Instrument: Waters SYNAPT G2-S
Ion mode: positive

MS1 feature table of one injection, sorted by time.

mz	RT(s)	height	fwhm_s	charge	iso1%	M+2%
133.065	571	1.8e3	4	-	-	-
537.339	571	1.7e3	5	1	42	-
532.384	571	1.7e3	6	-	-	-
553.313	571	1.3e3	5	1	42	-
245.226	571	7.8e2	12	-	-	-
395.239	571	7.2e2	7	-	-	-
515.356	571	7.0e2	6	-	-	-
263.198	571	3.6e2	17	-	-	-
150.027	572	2.4e3	5	-	-	-
278.048	572	2.0e3	4	-	-	-
488.357	572	1.9e3	5	-	-	-
261.043	572	1.8e3	5	-	-	-
465.261	572	1.5e3	4	-	-	-
509.287	572	1.5e3	4	-	-	-
317.209	572	1.3e3	6	-	-	-
427.305	572	1.2e3	4	-	-	-
279.052	572	9.8e2	7	-	-	-
121.065	572	7.3e2	6	-	-	-
551.320	572	6.4e2	6	-	-	-
133.086	572	4.6e2	10	-	-	-
217.159	572	3.6e2	17	-	-	-
274.052	573	2.5e3	6	-	-	-
387.136	573	1.0e3	89	-	-	-
507.295	573	1.0e3	7	-	-	-
271.154	573	7.6e2	6	-	-	-
685.390	573	6.5e2	7	1	63	-
325.155	573	6.1e2	5	-	-	-
315.180	573	5.5e2	6	-	-	-
729.418	573	4.8e2	7	-	-	-
225.127	573	3.5e2	6	-	-	-
620.345	573	3.2e2	11	-	-	-
240.886	573	3.2e2	13	-	-	-
138.980	573	3.1e2	8	-	-	-
496.305	575	2.3e3	7	1	40	-
523.304	575	2.3e3	6	-	-	-
463.268	575	1.6e3	5	-	-	-
452.279	575	1.2e3	6	1	40	-
277.216	575	1.0e3	15	-	-	-
612.391	575	9.8e2	6	-	-	-
568.361	575	7.7e2	5	-	-	-
598.341	575	5.3e2	7	-	-	-
630.477	575	4.9e2	5	-	-	-
155.974	575	3.7e2	19	-	-	-
124.957	575	3.6e2	27	-	-	-
125.971	575	2.9e2	19	-	-	-
177.164	576	2.6e3	5	-	-	-
419.242	576	1.4e3	6	-	-	-
479.278	576	9.5e2	5	-	-	-
375.215	576	7.5e2	8	-	-	-
279.193	576	6.4e2	20	-	-	-
191.179	576	5.8e2	22	-	-	-
189.163	576	3.0e2	13	-	-	-
413.208	577	2.4e3	4	-	-	-
271.226	577	1.6e3	4	-	-	-
329.172	577	9.5e2	11	-	-	-
498.399	577	5.3e2	15	-	-	-
255.232	577	4.5e2	8	-	-	-
437.346	577	3.2e2	4	-	-	-
135.970	577	3.1e2	14	-	-	-
421.340	577	2.9e2	6	-	-	-
454.373	578	3.4e2	7	-	-	-
273.184	579	1.1e3	6	-	-	-
397.324	579	1.1e3	20	-	-	-
121.029	579	9.3e2	11	-	-	-
381.084	579	9.3e2	5	-	-	-
285.168	579	6.2e2	7	-	-	-
302.077	579	4.8e2	30	-	-	-
221.986	579	4.2e2	9	-	-	-
251.200	579	4.0e2	10	-	-	-
426.140	579	3.6e2	17	-	-	-
363.111	579	3.6e2	4	-	-	-
386.398	580	1.4e3	4	-	-	-
171.099	580	4.0e2	21	-	-	-
623.385	580	3.7e2	11	-	-	-
593.368	580	3.2e2	11	-	-	-
102.954	580	2.9e2	15	-	-	-
337.105	581	4.4e2	19	-	-	-
130.951	581	4.4e2	38	-	-	-
693.475	581	3.9e2	5	-	-	-
508.384	581	3.7e2	7	-	-	-
626.362	581	3.1e2	9	-	-	-
148.962	581	3.0e2	7	-	-	-
631.895	581	2.4e2	10	-	-	-
857.702	582	3.6e2	7	-	-	-
172.095	582	2.9e2	7	-	-	-
649.448	584	4.6e2	14	-	-	-
295.225	584	4.3e2	6	-	-	-
812.543	584	4.0e2	16	-	-	-
535.331	584	3.2e2	11	-	-	-
561.395	585	1.2e3	9	1	36	-
409.271	585	8.9e2	22	-	-	-
621.397	585	5.4e2	17	-	-	-
481.183	585	4.6e2	65	-	-	-
665.424	585	4.4e2	13	-	-	-
539.413	585	2.4e2	4	-	-	-
295.187	586	2.1e3	4	-	-	-
556.441	586	1.1e3	13	-	-	-
600.466	586	7.7e2	14	1	42	-
183.138	586	7.3e2	4	-	-	-
251.236	586	6.0e2	8	-	-	-
674.502	586	6.0e2	4	-	-	-
235.205	586	5.3e2	11	-	-	-
644.492	586	4.5e2	13	-	-	-
589.842	586	4.0e2	12	-	-	-
121.101	586	3.8e2	8	-	-	-
581.834	586	3.7e2	8	-	-	-
476.328	586	3.5e2	12	-	-	-
242.885	586	3.4e2	12	-	-	-
694.437	586	3.3e2	6	-	-	-
349.181	586	3.2e2	12	-	-	-
120.965	586	3.2e2	21	-	-	-
156.990	586	3.2e2	13	-	-	-
409.184	586	3.0e2	9	-	-	-
218.107	586	2.8e2	12	-	-	-
315.156	586	2.7e2	10	-	-	-
245.114	586	2.6e2	7	-	-	-
319.224	587	1.1e3	10	-	-	-
195.174	587	1.1e3	6	-	-	-
605.422	587	5.6e2	16	-	-	-
128.962	587	4.0e2	24	-	-	-
578.375	587	3.2e2	5	-	-	-
603.910	587	3.1e2	14	-	-	-
400.414	588	1.2e3	4	-	-	-
177.164	588	1.1e3	5	-	-	-
630.476	588	9.8e2	4	-	-	-
339.156	588	9.4e2	7	-	-	-
831.484	588	8.8e2	4	1	54	-
635.433	588	8.4e2	4	-	-	-
810.553	588	7.6e2	4	-	-	-
651.406	588	7.3e2	5	-	-	-
569.426	588	5.6e2	5	-	-	-
512.414	588	4.8e2	13	-	-	-
281.099	588	4.3e2	20	-	-	-
229.158	588	4.0e2	15	-	-	-
846.696	588	3.4e2	6	-	-	-
661.953	588	2.4e2	7	-	-	-
586.451	589	1.9e3	5	-	-	-
766.529	589	1.5e3	4	1	43	-
787.458	589	1.4e3	6	1	58	-
591.408	589	1.4e3	6	-	-	-
607.380	589	1.3e3	5	1	39	37
815.504	589	7.1e2	5	-	-	-
533.344	589	5.5e2	13	-	-	-
542.425	590	2.0e3	4	-	-	-
547.382	590	1.7e3	4	-	-	-
449.370	590	1.7e3	7	-	-	-
503.355	590	1.6e3	5	-	-	-
498.399	590	1.6e3	5	-	-	-
563.354	590	1.5e3	4	1	37	-
771.480	590	1.3e3	7	2	52	-
705.476	590	8.3e2	5	-	-	-
473.343	590	5.4e2	14	-	-	-
517.371	590	5.2e2	12	-	-	-
579.359	590	4.6e2	20	-	-	-
459.213	590	4.1e2	5	-	-	-
443.239	590	3.6e2	8	-	-	-
727.454	591	2.3e3	8	2	54	-
459.328	591	1.4e3	5	-	-	-
415.302	591	1.3e3	5	-	-	-
661.450	591	1.3e3	7	1	64	-
784.414	591	1.0e3	5	2	66	-
773.950	591	1.0e3	5	2	101	-
781.939	591	7.2e2	5	2	127	-
706.483	591	6.4e2	6	-	-	-
475.302	591	6.3e2	11	-	-	-
681.491	591	2.9e2	13	-	-	-
327.250	592	2.6e3	6	-	-	-
283.224	592	2.6e3	6	-	-	-
265.252	592	1.8e3	9	-	-	-
321.240	592	1.6e3	14	-	-	-
751.936	592	1.5e3	6	2	100	-
759.927	592	1.5e3	5	2	74	-
173.132	592	1.4e3	5	-	-	-
343.224	592	1.1e3	7	-	-	-
371.275	592	1.1e3	5	-	-	-
281.247	592	9.7e2	15	-	-	-
762.403	592	9.6e2	6	2	103	-
247.242	592	8.0e2	15	-	-	-
205.195	592	7.9e2	16	-	-	-
749.962	592	7.6e2	6	-	-	-
754.415	592	7.2e2	6	-	-	-
770.390	592	6.7e2	5	-	-	-
283.263	592	6.6e2	12	-	-	-
702.534	592	6.5e2	16	-	-	-
697.429	592	4.3e2	31	-	-	-
396.204	592	4.2e2	9	-	-	-
699.908	592	4.0e2	23	-	-	-
178.108	592	3.3e2	9	-	-	-
707.912	593	2.3e3	6	2	82	-
718.377	593	1.8e3	6	2	79	-
729.923	593	1.8e3	6	2	96	-
715.900	593	1.7e3	6	2	98	-
705.435	593	1.7e3	6	2	80	-
737.913	593	1.7e3	6	2	76	-
740.389	593	1.6e3	6	2	73	-
710.389	593	1.3e3	8	2	94	-
574.429	593	1.2e3	4	-	-	-
726.365	593	1.0e3	6	-	-	-
748.378	593	1.0e3	6	-	-	-
732.401	593	9.8e2	6	2	90	-
247.205	593	5.2e2	6	-	-	-
675.416	593	4.5e2	15	-	-	-
685.899	594	2.5e3	5	2	85	-
663.885	594	2.5e3	5	2	73	-
693.886	594	2.0e3	4	2	85	-
696.363	594	1.9e3	7	2	73	-
674.350	594	1.8e3	5	2	65	-
661.409	594	1.6e3	6	2	74	-
683.923	594	1.3e3	5	-	-	-
688.375	594	1.1e3	5	2	80	-
666.364	594	9.6e2	6	2	84	-
663.461	594	9.5e2	16	1	46	-
704.351	594	9.3e2	5	2	86	-
291.230	594	7.2e2	11	-	-	-
707.488	594	5.4e2	16	-	-	-
723.464	594	5.4e2	11	-	-	-
601.369	594	4.8e2	22	-	-	-
118.065	594	4.5e2	26	-	-	-
171.978	594	4.2e2	34	-	-	-
241.202	594	4.0e2	29	-	-	-
441.320	595	2.6e3	5	-	-	-
458.346	595	2.3e3	5	-	-	-
641.872	595	2.0e3	5	2	80	-
671.874	595	1.7e3	5	2	86	-
530.402	595	1.3e3	5	-	-	-
652.337	595	1.2e3	5	2	80	-
649.861	595	1.2e3	5	2	76	-
486.377	595	1.1e3	5	-	-	-
397.294	595	1.1e3	5	-	-	-
479.186	595	1.0e3	173	-	-	-
658.508	595	1.0e3	12	1	43	-
682.339	595	1.0e3	4	2	66	-
639.898	595	9.1e2	5	-	-	-
679.439	595	8.4e2	17	-	-	-
271.154	595	8.2e2	5	-	-	-
660.324	595	7.4e2	5	-	-	-
401.170	595	7.0e2	7	-	-	-
269.247	595	3.5e2	11	-	-	-
391.223	596	2.0e3	5	-	-	-
331.224	596	1.6e3	6	-	-	-
619.860	596	1.4e3	6	2	79	-
627.847	596	1.1e3	4	2	92	-
663.467	596	9.8e2	12	1	45	-
617.383	596	9.3e2	5	2	98	-
630.322	596	8.5e2	5	2	87	-
644.348	596	7.8e2	5	2	89	-
622.333	596	6.7e2	4	-	-	-
223.205	596	4.7e2	7	-	-	-
623.379	596	4.3e2	7	-	-	-
832.683	596	3.8e2	8	-	-	-
424.144	596	3.1e2	9	-	-	-
614.483	598	2.5e3	9	1	36	-
635.413	598	1.4e3	12	1	35	-
597.846	598	1.1e3	6	2	69	-
605.835	598	8.8e2	4	-	-	-
608.311	598	6.3e2	4	2	83	-
600.325	598	5.1e2	4	-	-	-
105.070	598	3.6e2	4	-	-	-
241.177	598	3.4e2	13	-	-	-
619.438	599	2.5e3	8	1	41	-
191.179	599	1.3e3	8	-	-	-
209.190	599	1.3e3	6	-	-	-
550.430	599	7.4e2	18	1	56	-
708.415	599	5.3e2	5	-	-	-
812.538	599	4.2e2	20	-	-	-
149.132	599	4.1e2	10	-	-	-
575.411	600	2.6e3	12	1	34	-
570.457	600	2.3e3	14	1	37	-
591.385	600	1.9e3	10	1	32	-
631.393	600	3.8e2	7	-	-	-
194.118	600	3.8e2	9	-	-	-
410.282	600	3.7e2	9	-	-	-
313.272	600	3.2e2	13	-	-	-
553.430	601	5.4e2	13	-	-	-
455.346	601	4.4e2	10	-	-	-
125.965	601	4.0e2	9	-	-	-
236.167	601	3.6e2	17	-	-	-
716.445	601	3.2e2	7	-	-	-
325.177	602	2.4e3	3	-	-	-
547.359	602	2.0e3	14	1	32	17
415.187	602	9.4e2	10	-	-	-
399.214	602	8.5e2	8	-	-	-
509.404	602	8.2e2	16	-	-	-
691.960	602	4.9e2	27	-	-	-
385.273	602	4.5e2	35	-	-	-
680.915	602	4.0e2	11	-	-	-
672.927	602	3.8e2	6	-	-	-
609.379	602	3.2e2	9	-	-	-
718.367	602	3.1e2	12	-	-	-
526.430	603	2.5e3	14	1	29	-
305.246	603	3.2e2	5	-	-	-
349.234	604	4.5e2	5	-	-	-
666.850	604	3.4e2	17	-	-	-
812.547	604	3.2e2	4	-	-	-
313.213	605	1.9e3	5	-	-	-
716.551	605	6.9e2	14	-	-	-
625.367	605	6.0e2	10	-	-	-
721.505	605	5.8e2	13	-	-	-
243.174	605	4.7e2	16	-	-	-
609.391	605	4.5e2	6	-	-	-
589.844	605	3.4e2	5	-	-	-
161.132	605	2.9e2	14	-	-	-
565.370	606	7.0e2	9	-	-	-
581.344	606	6.1e2	11	-	-	-
560.413	606	5.9e2	9	-	-	-
737.483	606	5.6e2	13	-	-	-
672.418	606	5.3e2	15	-	-	-
709.449	606	4.5e2	4	-	-	-
358.243	606	4.2e2	4	-	-	-
538.320	606	4.1e2	10	-	-	-
582.344	606	4.0e2	9	-	-	-
724.437	606	3.9e2	20	-	-	-
105.954	606	3.6e2	13	-	-	-
738.468	606	3.2e2	9	-	-	-
620.346	606	2.9e2	12	-	-	-
228.232	607	1.4e3	7	-	-	-
521.343	607	1.1e3	11	1	42	-
477.318	607	1.0e3	11	-	-	-
537.318	607	7.1e2	11	-	-	-
433.292	607	5.3e2	10	-	-	-
516.388	607	5.3e2	10	-	-	-
499.362	607	5.3e2	8	-	-	-
337.105	607	4.1e2	13	-	-	-
614.881	607	3.6e2	17	-	-	-
633.916	607	3.6e2	9	-	-	-
621.396	608	1.9e3	5	-	-	-
600.468	608	1.6e3	5	-	-	-
649.431	608	1.3e3	11	-	-	-
577.272	608	1.3e3	5	-	-	-
605.424	608	1.2e3	6	-	-	-
245.226	608	1.2e3	6	-	-	-
693.453	608	7.8e2	16	-	-	-
493.291	608	6.3e2	11	-	-	-
801.689	608	5.9e2	24	-	-	-
584.375	608	4.6e2	18	-	-	-
601.372	608	4.3e2	10	-	-	-
666.348	608	4.2e2	10	-	-	-
604.418	608	4.0e2	9	-	-	-
476.326	608	3.8e2	15	-	-	-
327.251	608	3.6e2	7	-	-	-
307.225	608	3.4e2	8	-	-	-
263.237	610	2.3e3	5	-	-	-
533.245	610	2.1e3	4	-	-	-
650.419	610	5.8e2	21	-	-	-
623.384	610	4.3e2	23	-	-	-
143.959	610	4.0e2	9	-	-	-
702.927	610	3.6e2	18	-	-	-
201.047	610	3.5e2	12	-	-	-
489.218	611	2.4e3	5	-	-	-
344.315	611	1.7e3	3	-	-	-
628.499	611	1.6e3	10	1	33	-
633.454	611	1.6e3	11	1	43	-
677.479	611	1.4e3	12	-	-	-
672.525	611	1.3e3	11	1	43	-
312.259	611	7.5e2	12	-	-	-
497.395	611	5.4e2	19	-	-	-
584.472	612	2.2e3	13	1	38	-
424.363	612	1.8e3	4	-	-	-
385.153	612	1.6e3	4	-	-	-
636.892	612	4.7e2	21	-	-	-
628.537	612	3.1e2	11	-	-	-
589.427	613	2.5e3	13	-	-	-
605.403	613	1.8e3	13	1	46	-
408.368	613	1.4e3	4	-	-	-
133.086	613	5.4e2	14	-	-	-
618.433	613	4.4e2	10	-	-	-
413.265	614	9.0e2	135	-	-	-
634.366	614	4.8e2	19	-	-	-
567.447	614	4.2e2	4	-	-	-
700.407	614	3.8e2	19	-	-	-
327.200	614	3.1e2	18	-	-	-
327.253	615	6.6e2	6	-	-	-
686.390	615	3.7e2	10	-	-	-
241.178	615	2.9e2	5	-	-	-
540.446	616	2.5e3	14	1	34	-
300.289	616	2.0e3	4	-	-	-
561.376	616	2.0e3	10	1	30	-
237.221	616	1.8e3	5	-	-	-
329.269	616	1.3e3	4	-	-	-
219.211	616	1.2e3	3	-	-	-
205.195	616	5.8e2	9	-	-	-
491.299	616	5.8e2	58	-	-	-
644.328	616	4.9e2	19	-	-	-
255.231	616	4.2e2	9	-	-	-
664.376	616	4.0e2	23	-	-	-
357.147	616	3.4e2	21	-	-	-
675.420	616	3.2e2	9	-	-	-
523.420	617	7.0e2	14	-	-	-
223.205	617	6.0e2	7	-	-	-
696.350	617	3.8e2	9	-	-	-
243.884	619	1.5e3	174	-	-	-
305.246	619	8.2e2	5	-	-	-
370.313	619	6.4e2	51	-	-	-
245.880	619	6.2e2	128	-	-	-
277.104	619	4.7e2	11	-	-	-
257.189	619	4.4e2	9	-	-	-
443.218	620	1.8e3	6	-	-	-
427.244	620	1.4e3	4	-	-	-
479.394	620	1.0e3	14	-	-	-
235.206	620	6.7e2	17	-	-	-
